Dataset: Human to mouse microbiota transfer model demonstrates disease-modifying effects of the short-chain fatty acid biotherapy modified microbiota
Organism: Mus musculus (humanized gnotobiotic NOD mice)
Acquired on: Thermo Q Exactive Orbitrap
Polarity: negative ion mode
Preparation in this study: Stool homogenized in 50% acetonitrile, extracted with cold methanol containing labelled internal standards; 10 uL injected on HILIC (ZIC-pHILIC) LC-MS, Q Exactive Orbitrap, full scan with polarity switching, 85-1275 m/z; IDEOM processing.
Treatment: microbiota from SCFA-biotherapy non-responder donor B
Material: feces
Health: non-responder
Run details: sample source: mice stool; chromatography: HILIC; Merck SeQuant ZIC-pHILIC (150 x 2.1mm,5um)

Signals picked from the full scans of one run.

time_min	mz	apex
10.61	201.996	5.1e5
10.61	199.097	5.1e5
10.61	277.217	4.8e5
10.61	263.023	4.7e5
10.61	172.025	4.0e5
10.61	382.172	3.9e5
10.61	184.072	3.4e5
10.61	468.172	3.1e5
10.61	136.040	2.7e5
10.63	243.124	2.2e6
10.63	366.139	1.0e6
10.63	265.068	7.6e5
10.63	229.082	4.8e5
10.63	317.087	4.7e5
10.63	180.052	4.0e5
10.63	315.120	3.2e5
10.64	181.087	2.5e6
10.64	120.050	2.4e6
10.64	237.061	1.6e6
10.64	167.002	1.3e6
10.64	238.072	1.2e6
10.64	268.059	1.2e6
10.64	197.118	1.1e6
10.64	509.197	6.9e5
10.64	93.045	6.8e5
10.64	158.082	4.2e5
10.66	267.018	7.5e5
10.66	121.058	7.4e5
10.66	376.160	6.1e5
10.67	180.981	2.7e6
10.67	149.045	1.3e6
10.67	307.103	8.3e5
10.67	162.077	6.8e5
10.67	424.140	6.7e5
10.67	297.036	4.9e5
10.67	490.205	4.1e5
10.67	284.077	4.0e5
10.69	341.147	1.9e6
10.69	365.135	1.7e6
10.69	187.072	1.5e6
10.69	125.900	7.8e5
10.69	339.072	7.4e5
10.69	142.543	4.3e5
10.69	242.066	4.1e5
10.69	241.083	4.0e5
10.69	262.037	3.3e5
10.69	184.073	3.1e5
10.70	288.109	1.5e6
10.70	115.040	6.9e5
10.70	429.198	5.9e5
10.70	259.045	5.7e5
10.70	212.056	4.5e5
10.70	260.114	4.4e5
10.70	204.087	4.1e5
10.70	328.103	3.9e5
10.72	530.150	6.0e5
10.72	188.101	5.3e5
10.72	234.098	4.9e5
10.72	432.150	4.6e5
10.72	166.061	4.2e5
10.72	330.167	4.0e5
10.72	243.113	3.6e5
10.72	321.130	3.5e5
10.73	221.012	9.3e5
10.73	239.023	6.5e5
10.73	448.161	5.5e5
10.73	217.035	4.8e5
10.73	164.002	4.4e5
10.73	302.088	4.4e5
10.75	508.218	2.2e6
10.75	151.040	1.1e6
10.75	194.057	8.0e5
10.75	130.051	5.2e5
10.75	268.561	3.9e5
10.75	115.003	3.8e5
10.75	224.093	3.7e5
10.76	111.020	2.7e6
10.76	331.119	2.2e6
10.76	329.102	9.2e5
10.76	180.066	8.1e5
10.76	144.045	6.4e5
10.76	430.230	5.9e5
10.76	230.103	5.4e5
10.76	205.968	5.1e5
10.76	258.061	5.0e5
10.76	298.105	4.9e5
10.76	132.045	4.6e5
10.76	322.115	4.4e5
10.76	277.128	4.1e5
10.76	198.077	4.1e5
10.78	362.063	2.1e6
10.78	215.082	1.6e6
10.78	147.031	1.6e6
10.78	243.017	1.4e6
10.78	303.072	1.1e6
10.78	316.151	8.7e5
10.78	342.131	8.4e5
10.78	387.060	7.3e5
10.78	118.030	7.0e5
10.78	433.088	5.1e5
10.80	435.080	2.1e6
10.80	282.029	1.7e6
10.80	432.060	1.3e6
10.80	187.061	1.2e6
10.80	438.103	1.0e6
10.80	134.061	7.2e5
10.80	91.019	3.3e5
10.80	123.045	3.3e5
10.80	106.981	2.9e5
10.81	188.035	1.9e6
10.81	274.093	1.7e6
10.81	434.076	1.2e6
10.81	476.119	9.2e5
10.81	368.098	8.6e5
10.81	200.056	8.3e5
10.81	318.083	5.7e5
10.81	463.087	5.6e5
10.81	263.023	5.6e5
10.81	184.097	5.0e5
10.81	270.045	4.8e5
10.81	117.019	4.3e5
10.81	368.120	3.9e5
10.81	92.065	3.8e5
10.83	278.096	8.7e5
10.83	153.029	6.9e5
10.83	538.127	5.3e5
10.83	285.109	3.8e5
10.83	391.123	3.6e5
10.84	370.113	1.6e6
10.84	244.019	1.1e6
10.84	248.078	1.1e6
10.84	265.093	8.6e5
10.84	169.050	7.8e5
10.84	185.057	6.1e5
10.84	220.083	6.0e5
10.84	262.003	4.4e5
10.84	339.092	3.4e5
10.86	268.020	1.6e6
10.86	474.126	1.2e6
10.86	351.055	9.4e5
10.86	261.088	8.8e5
10.86	308.080	8.2e5
10.86	264.074	7.3e5
10.86	135.066	7.2e5
10.86	293.114	6.2e5
10.86	225.077	5.9e5
10.86	119.050	4.3e5
10.86	96.960	3.8e5
10.86	231.041	3.7e5
10.86	114.936	3.5e5
10.86	124.016	3.0e5
10.87	389.156	1.0e6
10.87	397.161	9.8e5
10.87	182.046	9.1e5
10.87	496.108	5.8e5
10.87	384.094	4.3e5
10.87	162.063	4.2e5
10.87	220.072	4.0e5
10.87	157.014	3.5e5
10.89	565.119	1.1e6
10.89	128.072	8.0e5
10.89	226.986	5.5e5
10.89	329.048	4.2e5
10.89	116.035	3.2e5
10.89	85.029	3.1e5
10.90	282.056	9.9e5
10.90	223.083	4.2e5
10.90	392.098	4.1e5
10.90	253.119	3.9e5
10.90	314.088	3.4e5
10.90	216.098	2.9e5
10.90	230.022	2.9e5
10.90	191.011	2.8e5
10.90	479.179	2.6e5
10.92	131.035	1.1e6
10.92	255.110	5.2e5
10.92	298.105	3.8e5
10.92	376.161	3.7e5
10.92	382.136	3.5e5
10.92	197.022	3.2e5
10.93	537.124	1.6e6
10.93	213.088	5.8e5
10.93	372.129	5.1e5
10.93	294.120	4.5e5
10.93	299.075	4.4e5
10.93	463.182	4.1e5
10.93	240.087	3.4e5
10.93	194.093	3.0e5
10.95	289.056	1.1e6
10.95	431.118	7.3e5
10.95	199.072	4.7e5
10.95	322.093	3.5e5
10.95	150.042	3.2e5
10.95	314.123	2.9e5
10.95	257.078	2.8e5
10.96	146.046	1.7e6
10.96	299.136	1.5e6
10.96	296.100	9.1e5
10.96	323.078	7.8e5
10.96	365.099	6.0e5
10.96	253.071	4.8e5
10.96	351.156	4.7e5
10.96	276.097	3.5e5
10.96	326.124	3.5e5
10.96	404.156	3.4e5
10.96	354.083	3.2e5
10.96	165.066	2.6e5
10.98	256.094	1.4e6
10.98	228.088	9.2e5
10.98	108.050	5.3e5
10.98	415.087	3.9e5
10.98	211.072	3.7e5
10.98	249.005	2.8e5
10.98	317.086	2.7e5
10.99	317.135	9.7e5
10.99	261.062	8.2e5
10.99	382.173	5.6e5
10.99	277.217	3.8e5
10.99	259.118	3.5e5
10.99	216.051	3.3e5
10.99	138.020	2.7e5
11.01	279.098	2.5e6
11.01	166.054	1.5e6
11.01	247.083	5.3e5
11.01	115.004	5.0e5
11.01	283.094	3.8e5
11.02	137.104	2.2e6
11.02	185.045	1.9e6
11.02	175.025	9.3e5
11.02	144.030	4.5e5
11.02	385.172	4.2e5
11.02	173.009	3.5e5
11.02	126.020	2.8e5
11.04	131.091	1.4e6
11.04	325.115	6.0e5
11.04	241.083	3.9e5
11.04	390.153	3.0e5
11.05	254.103	5.5e5
11.05	515.155	3.8e5
11.05	191.020	3.8e5
11.05	163.040	2.9e5
11.07	276.073	6.6e5
11.07	251.023	3.2e5
11.08	176.056	1.2e6
11.08	267.097	1.2e6
11.08	261.134	8.7e5
11.08	252.088	7.5e5
11.08	283.130	6.9e5
11.08	387.108	5.6e5
11.08	227.104	5.2e5
11.08	301.140	4.0e5
11.08	403.183	3.5e5
11.08	387.187	3.0e5
11.10	154.051	8.7e5
11.10	336.108	5.8e5
11.10	181.060	4.5e5
11.10	137.024	3.9e5
11.10	366.137	3.8e5
11.11	204.030	1.4e6
11.11	285.061	5.3e5
11.11	171.077	3.7e5
11.13	182.057	1.6e6
11.13	137.036	6.8e5
11.13	234.052	5.2e5
11.13	225.037	4.1e5
11.14	174.077	2.3e6
11.14	245.114	1.6e6
11.14	212.067	5.0e5
11.14	259.071	4.0e5
11.14	136.040	2.8e5
11.16	309.107	1.9e6
11.16	332.078	7.0e5
11.16	513.139	4.4e5
11.16	308.125	2.9e5
11.16	250.072	2.7e5
11.16	470.188	2.6e5
11.17	273.062	1.6e6
11.17	191.083	8.6e5
11.17	197.093	4.6e5
11.17	189.077	3.8e5
11.17	295.130	2.9e5
11.17	266.067	2.8e5
11.17	330.131	2.6e5
11.19	467.139	7.6e5
11.19	197.082	6.1e5
11.19	248.122	5.8e5
11.19	277.129	4.7e5
11.19	347.114	3.7e5
11.21	116.072	2.5e6
11.21	260.077	1.8e6
11.21	239.104	1.4e6
11.21	350.121	1.0e6
11.21	179.082	8.9e5
11.21	325.098	4.7e5
11.21	323.123	2.9e5
11.21	390.152	2.7e5
11.21	369.142	2.7e5
11.22	244.045	1.7e6
11.22	197.013	9.9e5
11.22	219.051	8.6e5
11.22	167.002	8.2e5
11.22	324.103	4.3e5
11.22	424.145	3.0e5
11.22	510.192	2.8e5
11.24	421.135	1.9e6
11.24	178.073	9.5e5
11.24	175.061	8.4e5
11.24	113.061	3.0e5
11.24	266.027	2.6e5
11.25	284.045	8.9e5
11.25	319.062	6.7e5
11.25	288.082	5.5e5
11.25	468.148	4.7e5
11.25	188.056	4.0e5
11.25	215.067	3.8e5
11.25	280.094	3.2e5
11.25	184.025	2.9e5
11.25	359.097	2.9e5
11.25	165.077	2.7e5
11.27	157.051	2.2e6
11.27	189.088	1.2e6
11.27	158.028	1.1e6
11.27	446.178	8.7e5
11.27	217.119	6.5e5
11.27	291.073	6.0e5
11.27	280.081	2.7e5
11.27	281.113	2.6e5
11.28	177.077	1.1e6
11.28	205.035	1.0e6
11.28	159.038	5.0e5
11.28	401.075	4.3e5
11.28	180.028	3.9e5
11.30	319.082	2.1e6
11.30	333.096	1.3e6
11.30	281.088	7.8e5
11.30	397.186	5.4e5
11.30	168.067	2.9e5
11.30	301.056	2.6e5
11.31	209.012	8.7e5
11.31	176.002	8.3e5
11.31	153.019	5.1e5
11.31	310.094	4.4e5
11.31	413.167	4.2e5
11.31	239.057	3.7e5
11.31	198.090	3.3e5
11.33	246.098	9.9e5
11.33	361.092	3.4e5
11.34	269.114	1.3e6
11.36	180.059	1.0e6
11.36	210.077	8.7e5
11.36	408.116	3.6e5
11.37	292.082	6.5e5
11.37	214.083	5.8e5
11.37	355.102	4.9e5
11.37	171.066	3.7e5
11.37	282.029	3.6e5
11.37	262.072	3.4e5
11.39	300.121	1.8e6
11.39	154.057	4.3e5
11.39	150.056	3.0e5
11.39	155.046	2.8e5
11.40	332.147	5.3e5
11.40	150.564	2.6e5
11.42	229.082	4.8e5
11.44	302.136	1.2e6
11.44	257.066	1.1e6
11.44	219.087	3.5e5
11.44	219.098	3.3e5
11.44	193.035	2.9e5
11.45	184.073	4.3e5
11.45	371.098	3.8e5
11.47	239.092	2.6e6
11.47	172.098	2.2e6
11.48	389.172	1.2e6
11.48	218.076	5.8e5
11.48	329.219	5.6e5
11.48	187.025	5.2e5
11.48	373.208	3.2e5
11.48	641.278	2.8e5
11.50	219.077	2.5e5
11.51	185.093	5.6e5
11.51	368.082	5.6e5
11.51	199.025	5.2e5
11.51	349.090	2.9e5
11.51	284.062	2.5e5
11.53	193.072	2.0e6
11.53	267.047	1.9e6
11.53	327.072	1.6e6
11.53	292.050	1.3e6
11.53	386.092	4.1e5
11.53	239.067	3.1e5
11.54	514.324	2.3e6
11.54	172.061	7.5e5
11.54	150.042	3.7e5
11.56	313.104	5.9e5
11.56	223.046	3.7e5
11.56	114.020	2.6e5
11.56	731.346	2.6e5
11.57	171.041	1.5e6
11.57	228.099	9.0e5
